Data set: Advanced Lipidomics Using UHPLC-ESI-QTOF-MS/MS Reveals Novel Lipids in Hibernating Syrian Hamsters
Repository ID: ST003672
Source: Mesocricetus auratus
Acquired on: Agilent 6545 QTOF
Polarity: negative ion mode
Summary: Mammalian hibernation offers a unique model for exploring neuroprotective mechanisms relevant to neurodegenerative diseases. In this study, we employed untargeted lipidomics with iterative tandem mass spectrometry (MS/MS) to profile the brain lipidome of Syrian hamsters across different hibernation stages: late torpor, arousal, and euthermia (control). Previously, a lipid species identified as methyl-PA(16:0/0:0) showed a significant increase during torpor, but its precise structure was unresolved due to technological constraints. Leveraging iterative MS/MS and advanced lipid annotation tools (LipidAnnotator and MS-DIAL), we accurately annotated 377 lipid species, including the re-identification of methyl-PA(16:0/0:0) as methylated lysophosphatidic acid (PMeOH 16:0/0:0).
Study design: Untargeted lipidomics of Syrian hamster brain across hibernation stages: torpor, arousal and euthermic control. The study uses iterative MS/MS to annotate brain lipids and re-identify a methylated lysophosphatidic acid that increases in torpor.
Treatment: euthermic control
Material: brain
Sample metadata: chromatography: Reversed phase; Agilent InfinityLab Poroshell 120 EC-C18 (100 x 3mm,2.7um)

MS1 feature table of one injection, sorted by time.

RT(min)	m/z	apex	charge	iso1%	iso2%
2.01	431.301	4.8e3	1	25	-
2.02	325.217	5.3e3	1	24	-
2.02	447.311	1.7e3	1	31	-
2.02	634.371	1.4e3	1	38	-
2.02	433.317	1.8e3	1	36	-
2.03	239.201	3.1e3	-	-	-
2.04	571.288	4.0e3	1	34	-
2.05	606.281	1.4e3	1	34	-
2.05	362.237	1.1e3	-	-	-
2.05	180.940	1.1e3	-	-	-
2.06	664.418	1.6e3	1	37	-
2.07	225.160	5.9e3	1	18	-
2.07	343.247	2.1e3	1	27	-
2.07	522.282	2.0e3	1	24	-
2.08	713.351	5.8e3	1	41	11
2.08	735.334	1.3e3	1	48	-
2.09	626.345	3.4e3	1	34	-
2.09	650.403	2.6e3	1	38	-
2.09	369.264	1.1e3	-	-	-
2.10	301.217	3.7e3	1	21	-
2.11	449.326	6.5e3	1	25	-
2.11	352.286	2.8e3	1	29	-
2.11	582.281	1.9e3	1	37	-
2.11	388.252	1.5e3	-	-	-
2.11	312.254	1.3e3	-	-	-
2.11	367.284	1.3e3	-	-	-
2.12	592.325	2.1e3	1	36	-
2.12	578.309	2.1e3	1	41	-
2.12	135.031	1.6e3	-	-	-
2.12	429.299	1.3e3	-	-	-
2.13	405.286	2.0e3	1	27	-
2.13	537.343	1.0e3	-	-	-
2.16	347.258	1.4e3	-	-	-
2.17	602.345	5.7e3	1	37	10
2.17	368.281	3.9e3	1	30	-
2.17	509.288	1.6e3	1	28	-
2.17	606.281	3.3e3	1	32	-
2.17	167.975	2.7e3	-	-	-
2.17	688.283	2.2e3	1	45	-
2.17	299.258	1.4e3	-	-	-
2.17	411.275	1.0e3	-	-	-
2.17	638.330	9.6e2	-	-	-
2.18	340.285	4.0e3	1	24	-
2.18	206.936	9.7e2	-	-	-
2.19	506.288	3.4e3	1	38	-
2.19	101.967	2.5e3	-	-	-
2.19	646.296	2.2e3	1	31	13
2.20	624.315	8.5e3	1	34	9
2.20	597.304	1.9e3	1	27	-
2.20	668.279	1.0e3	1	47	-
2.21	664.419	2.6e3	1	36	12
2.22	168.972	8.6e3	-	-	-
2.22	578.346	1.2e3	-	-	-
2.22	447.310	1.1e3	-	-	-
2.22	520.304	4.7e3	1	28	-
2.23	522.283	5.4e3	1	27	-
2.23	277.217	4.1e3	1	23	-
2.24	715.973	1.6e3	-	-	-
2.25	536.299	2.4e3	1	42	-
2.26	582.281	3.2e3	1	33	-
2.26	664.283	1.9e3	1	40	-
2.27	550.314	1.6e3	1	36	-
2.27	265.217	1.6e3	-	-	-
2.29	285.243	3.4e3	-	-	-
2.30	338.268	2.9e3	1	29	-
2.30	340.285	1.4e3	-	-	-
2.32	476.278	9.8e2	1	34	-
2.32	509.288	3.4e3	1	43	-
2.33	431.302	3.2e3	1	37	-
2.33	399.270	2.7e3	1	22	-
2.33	217.002	2.3e3	-	-	-
2.33	135.030	1.8e3	-	-	-
2.33	666.361	1.3e3	1	45	-
2.33	412.306	1.2e3	1	30	-
2.33	147.004	1.1e3	-	-	-
2.33	354.265	1.1e3	-	-	-
2.33	160.934	9.9e2	-	-	-
2.35	323.259	2.2e3	-	-	-
2.35	343.248	1.8e3	1	29	-
2.35	325.274	1.6e3	-	-	-
2.36	678.435	1.1e3	1	43	-
2.36	506.289	1.1e3	1	47	-
2.36	534.319	9.6e2	1	51	-
2.37	311.258	1.3e3	1	26	-
2.37	415.272	1.4e3	1	29	-
2.38	366.301	3.9e3	1	27	-
2.38	562.314	2.1e3	1	35	-
2.38	335.220	1.7e3	1	22	-
2.39	423.251	3.3e3	1	32	-
2.39	520.304	1.7e3	1	36	-
2.39	151.026	1.6e3	-	-	-
2.41	425.215	3.3e3	1	30	-
2.41	491.239	3.3e3	1	35	-
2.41	655.472	3.1e3	1	52	-
2.41	576.329	2.7e3	1	39	-
2.41	1248.233	1.7e3	1	37	-
2.41	636.349	1.7e3	1	34	-
2.41	553.401	1.5e3	1	32	-
2.41	393.242	1.4e3	-	-	-
2.41	435.230	1.3e3	-	-	-
